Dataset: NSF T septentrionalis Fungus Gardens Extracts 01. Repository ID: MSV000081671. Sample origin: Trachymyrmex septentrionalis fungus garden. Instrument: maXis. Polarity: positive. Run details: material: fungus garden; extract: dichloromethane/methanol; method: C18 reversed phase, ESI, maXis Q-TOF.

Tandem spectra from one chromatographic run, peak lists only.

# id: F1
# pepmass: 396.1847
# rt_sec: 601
mz | rel_int
165.979 | 21
166.985 | 52
199.965 | 1000
200.969 | 103
201.960 | 94
323.258 | 28
394.345 | 563

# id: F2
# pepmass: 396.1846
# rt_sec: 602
mz | rel_int
165.983 | 27
166.983 | 80
199.966 | 1000
200.969 | 83
201.962 | 136
394.346 | 264

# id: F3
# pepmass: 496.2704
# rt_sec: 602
mz | rel_int
167.995 | 290
169.000 | 109
179.992 | 138
236.024 | 279
241.105 | 129
254.117 | 134
268.260 | 164
269.097 | 308
270.083 | 161
270.114 | 250
271.085 | 344
272.103 | 132
283.128 | 121
284.124 | 539
300.116 | 162
360.281 | 134
364.292 | 118
424.328 | 163
438.337 | 312
439.343 | 138
440.312 | 468
456.342 | 157
465.359 | 731
466.327 | 1000
467.332 | 378
482.314 | 223
493.391 | 198
494.379 | 417

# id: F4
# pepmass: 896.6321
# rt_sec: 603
mz | rel_int
207.214 | 165
225.224 | 125
239.240 | 41
240.246 | 42
243.235 | 73
313.272 | 134
314.277 | 49
342.173 | 73
351.252 | 39
369.264 | 1000
370.166 | 49
370.268 | 138
371.266 | 59
378.192 | 66
383.280 | 444
384.289 | 43
387.273 | 760
388.278 | 80
389.179 | 58
395.279 | 45
398.162 | 49
401.287 | 328
402.297 | 55
406.187 | 240
413.291 | 40
449.203 | 38
462.246 | 41
537.489 | 69

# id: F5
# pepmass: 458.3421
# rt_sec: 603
mz | rel_int
220.114 | 1000
221.117 | 154
314.285 | 49
375.244 | 84
458.341 | 103

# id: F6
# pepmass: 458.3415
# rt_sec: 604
mz | rel_int
188.047 | 22
195.094 | 21
220.112 | 1000
221.117 | 110
222.122 | 21
314.279 | 53
315.281 | 22
375.246 | 119
375.369 | 22
440.422 | 20
442.395 | 22
455.337 | 26
458.339 | 81

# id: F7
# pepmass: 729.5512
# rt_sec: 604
mz | rel_int
196.065 | 91
207.214 | 153
226.232 | 101
233.230 | 283
234.232 | 101
251.242 | 206
299.258 | 218
323.253 | 78
325.136 | 87
325.283 | 223
326.274 | 88
341.269 | 105
369.262 | 452
370.129 | 363
370.270 | 122
383.208 | 84
387.279 | 114
395.281 | 1000
396.280 | 101
397.292 | 235
409.287 | 87
413.287 | 204
560.264 | 96
561.285 | 114
562.263 | 120
634.362 | 75
713.553 | 124
727.526 | 218

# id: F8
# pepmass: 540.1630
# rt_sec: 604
mz | rel_int
221.021 | 71
230.103 | 27
257.114 | 21
258.120 | 28
260.134 | 36
282.279 | 68
283.128 | 22
291.098 | 1000
292.103 | 207
293.099 | 65
341.205 | 55
373.177 | 549
374.179 | 134
375.177 | 29
455.278 | 26
456.278 | 30
478.324 | 43
510.375 | 21
538.367 | 34

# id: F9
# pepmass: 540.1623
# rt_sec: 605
mz | rel_int
207.005 | 22
221.020 | 59
257.109 | 36
258.117 | 28
274.069 | 31
275.076 | 22
282.281 | 38
291.097 | 1000
292.101 | 258
293.095 | 66
341.203 | 30
342.207 | 20
373.175 | 535
374.177 | 92
375.177 | 68
450.345 | 31
455.287 | 34
508.349 | 23
510.361 | 27
537.407 | 41
538.349 | 31
538.401 | 26

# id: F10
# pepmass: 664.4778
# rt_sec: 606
mz | rel_int
257.228 | 226
258.227 | 232
260.125 | 124
278.136 | 133
288.125 | 120
295.203 | 342
296.202 | 127
303.230 | 331
311.211 | 128
327.080 | 316
353.095 | 202
380.207 | 173
390.258 | 141
431.143 | 181
432.141 | 134
440.232 | 198
457.158 | 282
458.157 | 157
492.333 | 166
506.342 | 117
552.354 | 822
553.359 | 258
557.290 | 311
583.295 | 209
584.290 | 179
662.370 | 184
662.494 | 415
664.479 | 1000

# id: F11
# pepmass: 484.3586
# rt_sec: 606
mz | rel_int
202.087 | 37
203.127 | 79
207.118 | 132
208.122 | 72
211.101 | 56
220.112 | 1000
221.115 | 192
230.122 | 33
241.107 | 130
242.126 | 68
246.089 | 69
254.114 | 38
267.181 | 31
267.202 | 33
270.113 | 318
271.115 | 115
284.126 | 40
330.085 | 37
343.229 | 43
422.271 | 36
423.349 | 35
451.342 | 107
452.350 | 76
466.333 | 31
481.352 | 178
482.361 | 144
482.474 | 34
484.353 | 138

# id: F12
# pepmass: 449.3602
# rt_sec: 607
mz | rel_int
175.150 | 43
196.115 | 51
197.120 | 56
215.145 | 44
217.149 | 57
224.146 | 427
225.147 | 83
226.144 | 35
227.098 | 65
238.163 | 218
239.102 | 35
240.102 | 53
240.163 | 39
247.207 | 36
254.118 | 83
281.217 | 114
287.277 | 38
336.130 | 38
337.238 | 145
337.271 | 35
343.360 | 40
366.112 | 40
378.370 | 41
430.400 | 47
432.340 | 41
438.348 | 56
447.341 | 224
449.363 | 1000

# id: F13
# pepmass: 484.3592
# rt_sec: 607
mz | rel_int
175.068 | 59
185.138 | 88
191.091 | 75
193.067 | 65
207.116 | 401
208.128 | 61
210.095 | 97
220.113 | 1000
221.117 | 235
222.187 | 67
227.098 | 64
243.123 | 103
246.097 | 145
249.159 | 70
254.127 | 58
269.102 | 92
269.129 | 72
270.112 | 711
271.113 | 141
274.177 | 59
284.138 | 77
340.294 | 65
401.292 | 58
451.338 | 266
452.351 | 70
467.365 | 69
481.354 | 280
482.360 | 322

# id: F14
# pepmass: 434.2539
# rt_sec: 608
mz | rel_int
167.995 | 1000
168.057 | 53
168.995 | 112
169.990 | 129
185.138 | 76
189.169 | 78
191.140 | 60
224.035 | 66
231.197 | 56
247.249 | 63
261.162 | 51
263.239 | 53
267.193 | 85
308.209 | 48
352.205 | 50
360.357 | 52
364.107 | 64
366.229 | 54
377.378 | 50
380.206 | 83
383.357 | 63
402.007 | 51
418.273 | 64
431.355 | 63
431.441 | 70
432.239 | 62
432.274 | 55
434.258 | 640

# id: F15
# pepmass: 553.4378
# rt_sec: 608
mz | rel_int
191.144 | 1000
192.146 | 181
225.050 | 25
225.076 | 23
225.233 | 22
233.167 | 20
273.117 | 31
282.275 | 20
327.071 | 27
367.287 | 34
375.228 | 22
375.318 | 21
439.244 | 25
453.958 | 21
472.338 | 24
520.347 | 68
522.357 | 26
550.651 | 24
551.381 | 34
551.420 | 40

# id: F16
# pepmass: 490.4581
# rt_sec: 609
mz | rel_int
182.190 | 104
247.244 | 60
252.233 | 130
265.254 | 39
282.280 | 91
284.294 | 1000
285.300 | 178
364.356 | 605
365.359 | 275
366.366 | 39
420.418 | 445
421.421 | 112
488.399 | 29
490.457 | 67

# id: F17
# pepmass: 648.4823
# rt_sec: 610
mz | rel_int
177.087 | 630
190.126 | 297
191.129 | 90
193.117 | 188
245.116 | 369
263.124 | 103
265.178 | 289
276.165 | 103
286.144 | 941
287.146 | 315
304.152 | 271
305.156 | 243
309.208 | 150
322.163 | 394
332.142 | 105
350.160 | 102
360.225 | 203
376.315 | 91
378.227 | 1000
379.228 | 395
397.298 | 95
406.221 | 563
416.279 | 121
434.291 | 163
462.283 | 177
469.349 | 192
646.250 | 257
648.474 | 146

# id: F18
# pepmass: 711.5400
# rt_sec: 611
mz | rel_int
183.063 | 153
191.145 | 93
201.080 | 112
207.212 | 191
233.226 | 212
278.138 | 214
288.992 | 269
297.248 | 127
299.258 | 968
300.261 | 161
312.143 | 137
322.129 | 140
323.258 | 143
325.273 | 594
326.277 | 154
327.251 | 170
368.213 | 141
369.260 | 596
370.269 | 121
395.280 | 1000
396.286 | 312
397.306 | 129
424.270 | 211
549.485 | 206
572.397 | 133
629.237 | 220
630.233 | 122
708.519 | 98

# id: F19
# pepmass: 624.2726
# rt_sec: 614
mz | rel_int
188.980 | 61
193.050 | 30
211.062 | 26
213.016 | 32
247.209 | 36
284.924 | 55
289.094 | 24
305.073 | 72
307.214 | 23
345.157 | 33
361.138 | 245
362.137 | 45
380.059 | 41
417.200 | 145
418.203 | 22
436.127 | 42
453.226 | 23
509.329 | 27
512.147 | 117
513.147 | 39
514.141 | 30
568.209 | 693
569.214 | 247
570.216 | 77
571.205 | 27
621.431 | 26
622.017 | 43
624.272 | 1000

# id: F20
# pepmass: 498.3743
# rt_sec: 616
mz | rel_int
198.098 | 149
205.097 | 183
207.118 | 1000
208.123 | 192
218.973 | 136
228.107 | 175
240.139 | 142
241.108 | 140
256.130 | 149
270.117 | 157
271.111 | 177
272.098 | 144
284.123 | 159
285.145 | 146
360.287 | 157
364.292 | 197
438.333 | 330
439.348 | 181
463.344 | 172
464.353 | 579
465.360 | 595
466.332 | 492
467.279 | 144
467.333 | 240
480.357 | 188
495.372 | 319
496.340 | 307
496.366 | 395

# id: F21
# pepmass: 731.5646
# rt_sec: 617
mz | rel_int
193.086 | 168
221.084 | 66
225.220 | 56
235.249 | 64
236.245 | 53
237.076 | 114
239.093 | 1000
240.096 | 101
253.253 | 67
257.102 | 191
294.134 | 223
299.256 | 75
312.142 | 103
369.266 | 259
370.266 | 66
387.275 | 73
388.277 | 52
395.279 | 95
397.296 | 462
398.297 | 89
415.305 | 81
477.316 | 110
478.316 | 76
560.268 | 80
561.265 | 143
562.264 | 143
728.509 | 145
729.508 | 55

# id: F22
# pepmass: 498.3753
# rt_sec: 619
mz | rel_int
182.006 | 41
204.095 | 55
207.116 | 1000
208.121 | 271
223.114 | 170
229.073 | 36
241.108 | 94
242.108 | 40
244.094 | 36
260.129 | 76
270.113 | 157
271.086 | 35
271.117 | 90
272.111 | 33
279.174 | 38
284.129 | 34
318.297 | 36
331.343 | 43
364.279 | 48
409.281 | 41
437.373 | 54
449.321 | 43
452.346 | 56
465.355 | 91
466.337 | 90
495.369 | 119
496.302 | 42
496.366 | 108

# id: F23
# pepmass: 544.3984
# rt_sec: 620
mz | rel_int
192.062 | 144
213.078 | 136
226.089 | 126
228.102 | 721
229.105 | 150
244.099 | 119
256.094 | 406
257.100 | 171
259.116 | 95
260.128 | 1000
284.127 | 100
287.107 | 104
365.308 | 341
366.311 | 96
374.195 | 204
451.343 | 95
452.354 | 401
453.358 | 96
456.343 | 97
480.345 | 986
481.357 | 386
482.361 | 142
484.392 | 130
512.376 | 517
513.383 | 152
526.388 | 96
541.457 | 131
544.396 | 741

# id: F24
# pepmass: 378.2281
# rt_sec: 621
mz | rel_int
167.856 | 216
167.995 | 1000
169.000 | 229
169.993 | 212
178.081 | 177
240.097 | 156
255.098 | 158
288.088 | 150
290.045 | 120
295.286 | 169
296.148 | 109
298.311 | 449
323.116 | 233
324.319 | 239
326.098 | 216
332.239 | 79
375.255 | 137
375.284 | 338
375.369 | 152
376.283 | 474

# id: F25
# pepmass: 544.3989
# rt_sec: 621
mz | rel_int
213.076 | 200
215.090 | 174
227.137 | 127
228.104 | 432
229.230 | 109
230.087 | 163
240.103 | 129
256.095 | 326
257.102 | 233
260.126 | 772
261.129 | 169
274.129 | 110
282.195 | 134
325.247 | 110
364.945 | 126
365.312 | 151
374.186 | 261
375.190 | 133
452.343 | 274
453.360 | 127
456.350 | 184
465.325 | 117
479.362 | 164
480.347 | 949
481.352 | 226
482.363 | 220
512.374 | 614
544.398 | 1000

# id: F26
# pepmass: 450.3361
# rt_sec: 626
mz | rel_int
212.109 | 22
224.109 | 32
226.084 | 15
227.096 | 116
228.093 | 51
239.088 | 18
240.057 | 12
240.102 | 188
241.103 | 58
249.143 | 13
253.110 | 16
254.116 | 62
255.122 | 32
264.132 | 23
271.118 | 14
291.301 | 13
324.194 | 15
363.245 | 14
366.251 | 14
377.277 | 18
380.253 | 13
390.297 | 12
393.264 | 26
433.325 | 14
435.316 | 103
436.312 | 17
447.356 | 13
450.335 | 1000

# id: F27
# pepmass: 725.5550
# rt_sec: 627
mz | rel_int
183.065 | 132
201.078 | 143
219.162 | 136
244.133 | 392
250.141 | 541
251.092 | 261
262.149 | 149
280.155 | 165
281.165 | 145
290.143 | 284
294.136 | 187
308.147 | 950
313.273 | 1000
314.285 | 136
325.272 | 218
340.213 | 148
341.222 | 167
341.269 | 227
383.277 | 226
395.276 | 729
397.299 | 156
452.334 | 301
470.342 | 173
512.357 | 170
554.409 | 130
560.266 | 478
563.509 | 139
723.455 | 449

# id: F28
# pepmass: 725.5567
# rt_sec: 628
mz | rel_int
182.082 | 149
228.095 | 165
234.146 | 157
251.089 | 140
251.245 | 207
262.142 | 286
280.173 | 144
290.139 | 186
291.141 | 147
294.132 | 336
294.207 | 167
308.149 | 670
309.152 | 368
313.272 | 1000
314.278 | 203
340.212 | 555
341.271 | 163
383.280 | 160
395.281 | 509
396.284 | 174
400.224 | 167
452.340 | 237
453.337 | 140
470.354 | 459
485.373 | 163
513.352 | 140
560.270 | 203
723.463 | 620

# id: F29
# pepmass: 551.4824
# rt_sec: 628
mz | rel_int
175.149 | 205
187.149 | 232
189.051 | 171
191.177 | 134
203.180 | 212
205.155 | 255
207.885 | 155
211.146 | 187
216.172 | 162
243.138 | 135
268.210 | 132
271.130 | 271
282.276 | 141
298.163 | 160
300.233 | 125
305.121 | 462
343.257 | 143
363.183 | 162
385.307 | 119
387.190 | 1000
387.380 | 128
424.342 | 180
436.336 | 146
464.363 | 184
469.971 | 135
476.227 | 119
480.342 | 155
549.506 | 132

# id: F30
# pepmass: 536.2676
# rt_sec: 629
mz | rel_int
197.135 | 25
207.119 | 28
225.130 | 75
251.046 | 52
261.221 | 30
267.214 | 26
277.198 | 30
283.280 | 23
285.181 | 24
295.209 | 1000
296.214 | 209
297.210 | 76
313.221 | 68
314.224 | 28
369.281 | 156
370.287 | 64
371.303 | 47

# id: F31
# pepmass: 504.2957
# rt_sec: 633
mz | rel_int
167.994 | 1000
168.053 | 78
168.997 | 190
169.987 | 77
170.011 | 55
175.146 | 61
190.174 | 53
192.112 | 52
202.088 | 61
219.207 | 52
221.224 | 56
231.217 | 60
245.225 | 350
251.045 | 61
263.235 | 160
264.241 | 92
284.292 | 53
317.260 | 56
363.192 | 55
373.307 | 129
377.177 | 73
378.179 | 49
415.262 | 62
415.377 | 66
452.350 | 60
474.286 | 80
486.407 | 50
501.181 | 52

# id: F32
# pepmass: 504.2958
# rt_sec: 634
mz | rel_int
167.995 | 1000
168.996 | 181
169.990 | 263
175.142 | 63
190.168 | 75
200.120 | 87
203.177 | 92
205.129 | 70
219.140 | 59
219.215 | 60
221.223 | 83
238.119 | 55
245.223 | 274
254.132 | 69
263.240 | 168
284.290 | 66
285.297 | 81
315.307 | 81
317.255 | 74
355.299 | 58
373.314 | 120
404.392 | 56
424.257 | 68
429.203 | 60
433.319 | 56
453.362 | 62
501.420 | 116
502.332 | 101

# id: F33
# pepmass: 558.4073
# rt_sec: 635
mz | rel_int
168.004 | 95
189.165 | 67
212.082 | 134
228.099 | 182
230.104 | 70
281.228 | 68
301.056 | 93
305.121 | 77
306.127 | 366
307.117 | 81
309.218 | 82
337.156 | 131
356.235 | 105
363.197 | 72
364.360 | 77
371.282 | 86
376.319 | 120
405.250 | 83
405.382 | 80
432.268 | 889
433.270 | 194
449.288 | 96
465.363 | 152
494.363 | 161
495.364 | 125
500.381 | 70
510.214 | 79
558.406 | 1000

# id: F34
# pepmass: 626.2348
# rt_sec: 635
mz | rel_int
176.074 | 106
210.132 | 95
245.108 | 263
266.106 | 89
269.256 | 95
290.284 | 248
311.952 | 89
348.181 | 128
355.066 | 139
377.173 | 396
378.186 | 127
379.166 | 119
380.173 | 117
410.311 | 89
447.004 | 104
457.271 | 499
458.272 | 156
459.250 | 1000
460.250 | 349
461.248 | 123
466.355 | 89
471.370 | 98
495.278 | 121
498.275 | 95
516.343 | 87
623.425 | 136
623.622 | 89
624.337 | 108

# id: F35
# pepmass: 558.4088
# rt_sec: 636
mz | rel_int
185.135 | 67
202.125 | 66
212.084 | 110
221.227 | 83
228.097 | 69
230.106 | 67
256.099 | 131
260.125 | 143
278.096 | 79
293.090 | 81
306.125 | 557
307.126 | 169
356.241 | 155
392.387 | 243
404.256 | 97
406.339 | 66
432.268 | 1000
433.267 | 418
449.287 | 91
465.361 | 163
466.355 | 85
494.354 | 161
495.363 | 90
499.395 | 72
525.443 | 67
530.377 | 94
555.427 | 76
558.407 | 978

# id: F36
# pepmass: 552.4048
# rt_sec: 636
mz | rel_int
197.127 | 31
213.156 | 35
216.109 | 28
225.046 | 43
254.120 | 27
255.123 | 64
277.214 | 36
284.023 | 27
293.188 | 33
296.200 | 32
312.208 | 31
324.333 | 28
327.171 | 27
339.173 | 52
367.305 | 27
368.252 | 32
386.313 | 40
388.289 | 28
464.357 | 30
465.362 | 1000
466.363 | 393
476.513 | 27
478.361 | 71
479.362 | 46
490.253 | 25
537.304 | 32
549.312 | 27
550.624 | 165

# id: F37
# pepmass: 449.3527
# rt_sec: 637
mz | rel_int
169.988 | 7
179.107 | 6
203.174 | 5
227.096 | 6
238.109 | 33
239.113 | 7
240.131 | 10
251.115 | 9
252.121 | 12
253.134 | 5
254.122 | 10
419.322 | 7
432.320 | 6
434.329 | 17
437.318 | 11
449.351 | 1000

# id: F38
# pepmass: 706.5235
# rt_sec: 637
mz | rel_int
177.090 | 299
193.122 | 59
194.122 | 66
216.140 | 48
265.176 | 264
266.182 | 53
301.059 | 62
337.233 | 193
338.243 | 67
346.237 | 62
362.190 | 51
380.202 | 97
425.328 | 66
426.326 | 53
436.269 | 89
438.286 | 55
448.343 | 121
494.334 | 56
497.382 | 73
548.402 | 71
550.412 | 208
565.341 | 62
594.413 | 240
595.400 | 98
605.469 | 53
633.422 | 49
654.304 | 56
706.524 | 1000

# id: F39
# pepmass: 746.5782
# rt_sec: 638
mz | rel_int
173.143 | 139
189.134 | 147
225.228 | 139
228.091 | 162
247.135 | 141
309.143 | 157
317.117 | 148
325.275 | 133
369.263 | 726
369.322 | 142
383.235 | 178
395.280 | 1000
396.282 | 369
410.283 | 132
413.288 | 162
421.283 | 135
430.397 | 145
448.274 | 130
467.306 | 160
536.343 | 141
578.252 | 205
666.539 | 151
688.510 | 438
743.536 | 217
744.557 | 247
744.635 | 142
744.736 | 205
746.577 | 162

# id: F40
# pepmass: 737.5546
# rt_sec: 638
mz | rel_int
233.181 | 48
233.227 | 215
249.216 | 76
251.237 | 250
264.158 | 50
269.249 | 105
308.151 | 68
309.141 | 116
323.265 | 65
325.274 | 1000
326.278 | 258
345.178 | 109
353.272 | 132
367.279 | 80
395.283 | 649
395.391 | 94
396.280 | 174
397.283 | 48
413.292 | 106
469.304 | 48
469.331 | 50
491.820 | 50
575.507 | 63
576.513 | 82
702.580 | 51
718.578 | 49
735.455 | 66
735.507 | 49

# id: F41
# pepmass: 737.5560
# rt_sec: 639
mz | rel_int
173.132 | 47
183.065 | 95
201.077 | 55
233.226 | 193
251.236 | 217
257.226 | 49
269.249 | 94
306.131 | 67
309.128 | 64
324.256 | 69
325.274 | 1000
326.277 | 228
329.238 | 56
346.193 | 46
353.268 | 185
354.271 | 46
367.286 | 60
395.277 | 899
395.388 | 115
396.282 | 296
397.283 | 52
413.296 | 69
434.302 | 53
451.305 | 62
575.425 | 59
575.498 | 75
719.557 | 48
735.436 | 46

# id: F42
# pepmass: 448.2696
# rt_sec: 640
mz | rel_int
167.992 | 1000
168.018 | 285
169.000 | 194
191.199 | 179
227.094 | 257
238.110 | 254
239.090 | 231
240.098 | 420
241.111 | 301
247.238 | 280
254.116 | 723
254.147 | 192
255.108 | 174
256.129 | 205
265.143 | 153
279.204 | 244
303.303 | 161
334.310 | 332
348.246 | 176
366.269 | 153
393.283 | 218
418.340 | 225
419.323 | 215
429.451 | 231
435.311 | 321
436.325 | 176
445.283 | 210
446.424 | 174

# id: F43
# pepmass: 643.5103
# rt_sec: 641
mz | rel_int
177.089 | 894
178.088 | 155
179.094 | 43
179.111 | 47
193.119 | 847
194.118 | 70
194.186 | 39
195.130 | 41
202.069 | 59
219.094 | 46
233.149 | 39
246.094 | 39
265.174 | 75
291.083 | 37
301.176 | 41
318.279 | 42
337.233 | 1000
338.235 | 287
339.238 | 46
353.262 | 242
357.102 | 47
391.188 | 48
474.254 | 63
497.379 | 414
498.382 | 204
499.390 | 61
615.332 | 38
643.501 | 40

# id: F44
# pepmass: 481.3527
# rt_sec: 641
mz | rel_int
169.990 | 31
225.041 | 26
241.113 | 80
253.110 | 31
254.117 | 75
268.096 | 59
269.104 | 248
270.107 | 100
270.135 | 53
271.120 | 37
283.118 | 42
284.129 | 915
285.129 | 187
418.302 | 33
419.325 | 64
436.321 | 29
448.323 | 38
449.321 | 36
450.336 | 381
451.339 | 142
452.346 | 35
464.348 | 32
466.333 | 95
479.253 | 36
479.272 | 34
479.354 | 40
479.455 | 34
481.353 | 1000

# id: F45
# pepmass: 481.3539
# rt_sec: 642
mz | rel_int
193.130 | 19
241.117 | 41
253.116 | 24
254.121 | 99
269.107 | 124
270.114 | 93
271.117 | 26
282.150 | 19
284.128 | 930
285.134 | 91
286.133 | 24
449.340 | 27
450.337 | 338
451.339 | 160
452.343 | 31
466.334 | 96
467.344 | 32
479.257 | 42
479.371 | 25
479.439 | 22
481.354 | 1000

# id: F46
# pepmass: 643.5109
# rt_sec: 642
mz | rel_int
177.089 | 879
193.121 | 667
194.127 | 56
209.150 | 119
213.070 | 50
245.225 | 48
246.039 | 77
265.184 | 79
279.172 | 99
285.208 | 50
337.237 | 1000
338.236 | 215
353.260 | 154
354.259 | 44
355.242 | 53
356.248 | 56
391.190 | 45
417.373 | 50
420.213 | 47
423.227 | 51
451.349 | 46
497.383 | 374
498.380 | 122
580.435 | 57
581.373 | 65
640.434 | 56
641.555 | 47
641.632 | 47

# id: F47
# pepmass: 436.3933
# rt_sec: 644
mz | rel_int
171.119 | 34
193.199 | 40
208.214 | 34
211.096 | 46
215.088 | 35
229.159 | 25
240.096 | 29
241.111 | 33
254.117 | 344
255.125 | 57
266.186 | 26
268.143 | 14
269.227 | 96
269.847 | 18
313.097 | 32
324.285 | 47
336.254 | 25
337.268 | 25
339.115 | 42
358.313 | 18
364.312 | 31
369.262 | 21
383.209 | 26
422.316 | 49
423.311 | 34
434.267 | 86
434.351 | 30
436.393 | 1000

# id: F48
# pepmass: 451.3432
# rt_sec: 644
mz | rel_int
210.092 | 31
213.076 | 62
226.213 | 46
227.096 | 40
238.109 | 31
239.102 | 46
240.115 | 36
245.201 | 46
245.227 | 26
254.118 | 268
255.132 | 50
255.951 | 26
256.187 | 28
265.250 | 31
266.275 | 44
267.117 | 37
277.294 | 42
282.272 | 32
283.281 | 33
369.390 | 55
392.841 | 31
401.425 | 49
419.328 | 31
434.303 | 33
435.310 | 49
436.306 | 32
449.336 | 118
451.342 | 1000

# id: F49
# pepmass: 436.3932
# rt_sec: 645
mz | rel_int
183.107 | 25
205.201 | 34
213.164 | 19
214.172 | 33
215.044 | 23
238.133 | 30
240.095 | 24
240.137 | 24
241.108 | 22
247.240 | 26
254.116 | 173
255.116 | 37
256.125 | 37
265.107 | 22
269.228 | 19
310.267 | 28
320.141 | 25
337.282 | 19
338.281 | 35
350.289 | 31
351.286 | 24
405.323 | 20
420.160 | 23
421.380 | 22
422.308 | 26
423.301 | 20
434.378 | 26
436.395 | 1000

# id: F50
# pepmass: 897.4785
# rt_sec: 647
mz | rel_int
219.175 | 112
267.121 | 85
364.030 | 60
415.171 | 140
416.173 | 57
453.230 | 79
471.233 | 118
472.228 | 47
505.355 | 51
514.244 | 65
563.223 | 1000
563.284 | 53
563.363 | 51
564.234 | 451
570.521 | 74
619.293 | 512
620.284 | 142
621.347 | 54
675.358 | 260
675.819 | 45
676.361 | 106
677.354 | 64
677.422 | 56
711.285 | 59
731.422 | 91
733.430 | 44
768.336 | 68
824.414 | 70

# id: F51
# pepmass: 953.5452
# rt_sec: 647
mz | rel_int
385.205 | 89
397.170 | 109
416.175 | 125
417.170 | 99
510.304 | 74
554.004 | 66
563.226 | 1000
564.235 | 165
565.249 | 71
615.490 | 91
619.298 | 750
620.281 | 132
621.298 | 52
621.331 | 52
675.354 | 458
676.381 | 48
711.284 | 118
731.420 | 203
732.422 | 136
733.428 | 67
782.525 | 59
